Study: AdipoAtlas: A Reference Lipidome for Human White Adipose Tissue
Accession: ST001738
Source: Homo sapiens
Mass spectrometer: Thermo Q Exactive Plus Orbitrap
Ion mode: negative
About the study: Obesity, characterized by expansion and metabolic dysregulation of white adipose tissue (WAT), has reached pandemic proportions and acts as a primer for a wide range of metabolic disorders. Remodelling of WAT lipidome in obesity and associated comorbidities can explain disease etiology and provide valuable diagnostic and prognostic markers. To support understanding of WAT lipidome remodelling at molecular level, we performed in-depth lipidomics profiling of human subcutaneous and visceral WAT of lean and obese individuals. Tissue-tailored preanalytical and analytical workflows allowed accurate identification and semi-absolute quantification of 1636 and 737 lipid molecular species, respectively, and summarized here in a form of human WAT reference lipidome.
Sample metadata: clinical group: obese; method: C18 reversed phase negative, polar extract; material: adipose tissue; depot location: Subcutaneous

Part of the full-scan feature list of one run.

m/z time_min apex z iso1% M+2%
167.837 5.82 4.8e4 - - -
565.134 5.82 4.1e4 - - -
633.122 5.82 3.4e4 - - -
435.176 5.83 7.2e4 1 23 -
497.147 5.83 6.0e4 1 27 -
299.259 5.83 8.6e4 1 21 -
300.205 5.86 3.1e4 - - -
234.761 5.88 7.3e4 - - -
590.346 5.88 3.8e4 - - -
540.331 5.89 3.2e5 1 26 6
608.318 5.89 4.0e4 - - -
388.343 5.89 3.9e4 - - -
236.759 5.92 3.6e4 - - -
381.232 5.94 1.6e5 1 22 -
509.288 5.94 1.1e5 1 30 -
205.840 6.02 4.2e4 - - -
255.233 6.07 4.4e4 - - -
271.228 6.08 7.4e4 1 21 -
216.937 6.09 5.2e4 - - -
386.197 6.10 6.5e4 1 21 -
160.976 6.11 8.5e4 - - -
709.365 6.17 3.3e4 1 35 -
641.378 6.18 6.9e4 1 33 -
573.390 6.19 4.8e5 1 30 5
425.258 6.20 8.6e4 1 29 -
360.276 6.20 5.0e4 - - -
572.384 6.20 3.3e4 - - -
473.282 6.24 1.5e5 - - -
566.346 6.25 7.9e4 1 31 -
474.286 6.28 4.9e4 - - -
172.958 6.28 5.4e4 - - -
485.338 6.29 5.3e4 1 33 -
598.289 6.30 3.5e4 - - -
469.284 6.31 5.7e4 1 31 -
608.318 6.32 2.4e5 1 25 7
676.305 6.32 1.2e5 1 26 -
530.302 6.32 4.5e4 - - -
374.291 6.33 6.2e5 1 23 2
744.293 6.33 5.3e4 1 32 -
269.212 6.34 6.0e4 1 19 -
